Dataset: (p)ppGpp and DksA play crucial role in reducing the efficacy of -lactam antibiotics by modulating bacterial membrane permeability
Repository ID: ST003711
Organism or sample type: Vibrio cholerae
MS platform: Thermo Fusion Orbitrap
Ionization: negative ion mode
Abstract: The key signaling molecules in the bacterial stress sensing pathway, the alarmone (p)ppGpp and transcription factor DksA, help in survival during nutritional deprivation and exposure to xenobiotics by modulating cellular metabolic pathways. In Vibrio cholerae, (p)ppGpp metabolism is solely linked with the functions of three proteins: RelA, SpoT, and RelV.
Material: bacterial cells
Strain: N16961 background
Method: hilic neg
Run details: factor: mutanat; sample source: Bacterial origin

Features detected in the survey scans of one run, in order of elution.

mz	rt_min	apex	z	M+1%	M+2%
134.9255	5.87	9.9e3	-	-	-
238.9941	5.87	7.3e3	-	-	-
417.5716	5.87	7.1e3	-	-	-
384.8672	5.87	6.2e3	-	-	-
320.8042	5.87	6.2e3	-	-	-
102.0276	5.87	5.9e3	-	-	-
99.0450	5.87	5.3e3	-	-	-
270.2157	5.87	4.6e3	-	-	-
436.7526	5.87	4.5e3	-	-	-
156.0301	5.90	2.6e4	-	-	-
177.0404	5.90	2.1e4	-	-	-
189.0880	5.90	2.0e4	-	-	-
295.0340	5.90	1.5e4	-	-	-
143.9155	5.90	1.4e4	-	-	-
368.8358	5.90	1.4e4	-	-	-
130.0508	5.90	1.1e4	-	-	-
103.0399	5.90	1.0e4	-	-	-
368.9666	5.90	9.6e3	-	-	-
540.0541	5.90	8.8e3	-	-	-
138.9705	5.90	8.1e3	-	-	-
272.8562	5.90	8.1e3	-	-	-
209.0667	5.90	8.1e3	-	-	-
320.7469	5.90	7.9e3	-	-	-
258.9185	5.90	6.8e3	-	-	-
144.0665	5.90	6.3e3	-	-	-
362.8202	5.90	6.2e3	-	-	-
322.8015	5.90	5.6e3	-	-	-
294.9606	5.90	5.4e3	-	-	-
352.9452	5.90	5.2e3	-	-	-
288.8876	5.90	5.2e3	-	-	-
280.8876	5.90	5.1e3	-	-	-
121.0392	5.90	4.9e3	-	-	-
428.7916	5.90	4.6e3	-	-	-
155.0713	5.90	4.6e3	-	-	-
98.9667	5.93	5.1e4	-	-	-
195.0510	5.93	4.5e4	-	-	-
784.1506	5.93	3.6e4	-	-	-
171.1026	5.93	3.2e4	1	11	-
243.0624	5.93	2.3e4	-	-	-
174.9924	5.93	1.6e4	-	-	-
170.8332	5.93	1.5e4	-	-	-
254.9681	5.93	1.3e4	-	-	-
808.1194	5.93	1.2e4	-	-	-
344.7913	5.93	1.2e4	-	-	-
322.7441	5.93	1.1e4	-	-	-
346.7887	5.93	9.9e3	-	-	-
346.1621	5.93	9.8e3	-	-	-
238.8011	5.93	9.7e3	-	-	-
161.0567	5.93	9.6e3	-	-	-
250.0934	5.93	9.1e3	-	-	-
326.8253	5.93	7.5e3	-	-	-
352.8619	5.93	7.1e3	-	-	-
264.8429	5.93	7.0e3	-	-	-
230.8403	5.93	6.7e3	-	-	-
442.7686	5.93	6.5e3	-	-	-
213.1497	5.93	6.2e3	-	-	-
155.0461	5.93	6.2e3	-	-	-
136.0403	5.93	6.0e3	-	-	-
356.9928	5.96	4.2e4	-	-	-
404.0576	5.96	2.6e4	-	-	-
234.0621	5.96	2.1e4	-	-	-
316.1516	5.96	1.9e4	-	-	-
390.9530	5.96	1.7e4	-	-	-
270.8587	5.96	1.7e4	-	-	-
163.0248	5.96	1.6e4	-	-	-
294.9031	5.96	1.5e4	-	-	-
383.0523	5.96	1.2e4	-	-	-
254.8848	5.96	9.0e3	-	-	-
310.9345	5.96	8.5e3	-	-	-
392.8803	5.96	7.3e3	-	-	-
252.1090	5.96	7.0e3	-	-	-
158.9700	5.96	6.1e3	-	-	-
368.8932	5.96	5.6e3	-	-	-
158.0821	5.96	5.1e3	-	-	-
374.0874	5.96	4.9e3	-	-	-
486.0434	5.99	4.2e4	-	-	-
351.9976	5.99	1.1e4	-	-	-
136.8627	5.99	9.4e3	-	-	-
159.1025	5.99	7.1e3	-	-	-
95.0249	5.99	4.7e3	-	-	-
110.0246	5.99	4.7e3	-	-	-
717.2955	6.02	4.6e4	1	31	-
358.1440	6.02	3.7e4	-	-	-
191.0674	6.02	2.6e4	-	-	-
716.0521	6.02	2.5e4	-	-	-
72.9929	6.02	1.5e4	-	-	-
186.0174	6.02	1.3e4	-	-	-
169.8770	6.02	1.2e4	-	-	-
332.1465	6.02	8.6e3	-	-	-
528.0543	6.02	7.2e3	-	-	-
264.0727	6.05	4.8e4	-	-	-
175.0247	6.05	4.1e4	-	-	-
390.9930	6.05	3.7e4	-	-	-
516.0540	6.05	3.5e4	-	-	-
538.0462	6.05	3.4e4	-	-	-
404.9877	6.05	2.1e4	-	-	-
189.0404	6.05	1.7e4	-	-	-
321.0496	6.05	1.3e4	-	-	-
132.9997	6.05	1.2e4	-	-	-
546.0646	6.05	1.2e4	-	-	-
202.0354	6.05	7.7e3	-	-	-
255.1100	6.05	7.5e3	-	-	-
193.0354	6.05	7.3e3	-	-	-
219.0511	6.05	5.3e3	-	-	-
245.9713	6.08	4.2e4	-	-	-
168.0278	6.08	4.1e4	-	-	-
228.0515	6.08	4.0e4	-	-	-
183.9707	6.08	3.8e4	-	-	-
373.1004	6.08	3.2e4	-	-	-
306.0767	6.08	2.5e4	-	-	-
260.0778	6.08	2.4e4	-	-	-
244.0138	6.08	2.4e4	-	-	-
228.0489	6.08	2.1e4	-	-	-
280.1040	6.08	1.8e4	-	-	-
455.0976	6.08	1.7e4	-	-	-
211.0013	6.08	1.7e4	-	-	-
230.0074	6.08	1.6e4	-	-	-
288.1203	6.08	1.4e4	-	-	-
132.9948	6.08	1.3e4	-	-	-
181.9859	6.08	1.1e4	-	-	-
242.0672	6.08	1.1e4	-	-	-
498.0437	6.08	1.1e4	-	-	-
125.0243	6.08	1.1e4	-	-	-
156.0665	6.08	1.0e4	-	-	-
360.1416	6.08	1.0e4	-	-	-
512.5737	6.08	9.8e3	-	-	-
157.0143	6.08	9.4e3	-	-	-
278.0884	6.08	7.4e3	-	-	-
185.9999	6.08	7.2e3	-	-	-
187.0248	6.08	6.9e3	-	-	-
139.0399	6.08	6.4e3	-	-	-
132.8677	6.11	5.2e4	-	-	-
88.9879	6.11	4.3e4	-	-	-
213.0171	6.11	4.3e4	-	-	-
210.9918	6.11	3.4e4	-	-	-
134.8647	6.11	3.2e4	-	-	-
574.0597	6.11	2.7e4	-	-	-
123.9020	6.11	2.5e4	-	-	-
457.5621	6.11	2.4e4	-	-	-
231.0988	6.11	2.3e4	-	-	-
134.8659	6.11	2.1e4	-	-	-
380.0947	6.11	1.8e4	-	-	-
175.0724	6.11	1.8e4	-	-	-
215.1038	6.11	1.6e4	-	-	-
136.8631	6.11	1.5e4	-	-	-
566.1236	6.11	1.4e4	-	-	-
125.9001	6.11	1.3e4	-	-	-
233.0304	6.11	1.0e4	-	-	-
125.8994	6.11	7.9e3	-	-	-
226.9963	6.11	7.7e3	-	-	-
556.0490	6.11	7.6e3	-	-	-
265.1481	6.11	6.8e3	-	-	-
136.9644	6.11	6.7e3	-	-	-
186.0408	6.11	6.5e3	-	-	-
209.0092	6.11	5.3e3	-	-	-
343.0501	6.14	4.8e4	-	-	-
205.0354	6.14	4.6e4	-	-	-
688.1724	6.14	4.3e4	-	-	-
318.0598	6.14	3.3e4	-	-	-
444.0234	6.14	3.2e4	-	-	-
526.1183	6.14	3.0e4	-	-	-
562.0952	6.14	2.4e4	-	-	-
531.0650	6.14	1.7e4	-	-	-
354.0616	6.14	1.5e4	-	-	-
145.0141	6.14	1.4e4	-	-	-
603.0042	6.14	1.4e4	-	-	-
481.9795	6.14	1.1e4	-	-	-
406.5431	6.14	1.0e4	-	-	-
241.0944	6.14	7.6e3	-	-	-
213.0041	6.14	6.0e3	-	-	-
289.1044	6.17	3.3e4	-	-	-
665.1452	6.17	2.9e4	-	-	-
257.0070	6.17	2.9e4	-	-	-
571.1285	6.17	2.7e4	-	-	-
274.1047	6.17	2.4e4	-	-	-
687.1075	6.17	2.3e4	-	-	-
363.6108	6.17	2.1e4	-	-	-
728.2292	6.17	1.9e4	-	-	-
451.0185	6.17	1.8e4	-	-	-
305.0281	6.17	1.6e4	-	-	-
495.0426	6.17	1.6e4	-	-	-
343.0204	6.17	1.2e4	-	-	-
765.1006	6.17	1.1e4	-	-	-
185.0567	6.17	9.1e3	-	-	-
483.1333	6.17	8.9e3	-	-	-
497.0917	6.17	7.9e3	-	-	-
399.0101	6.17	5.5e3	-	-	-
603.6611	6.20	4.5e4	-	-	-
304.1152	6.20	3.4e4	-	-	-
271.0340	6.20	2.6e4	-	-	-
419.9886	6.20	2.1e4	-	-	-
442.0526	6.20	2.0e4	-	-	-
360.9847	6.20	2.0e4	-	-	-
518.0698	6.20	1.8e4	-	-	-
329.0306	6.20	1.7e4	-	-	-
633.6196	6.20	1.5e4	-	-	-
363.0348	6.20	1.4e4	-	-	-
554.0624	6.20	1.2e4	-	-	-
638.0309	6.20	1.2e4	-	-	-
606.6546	6.20	1.0e4	-	-	-
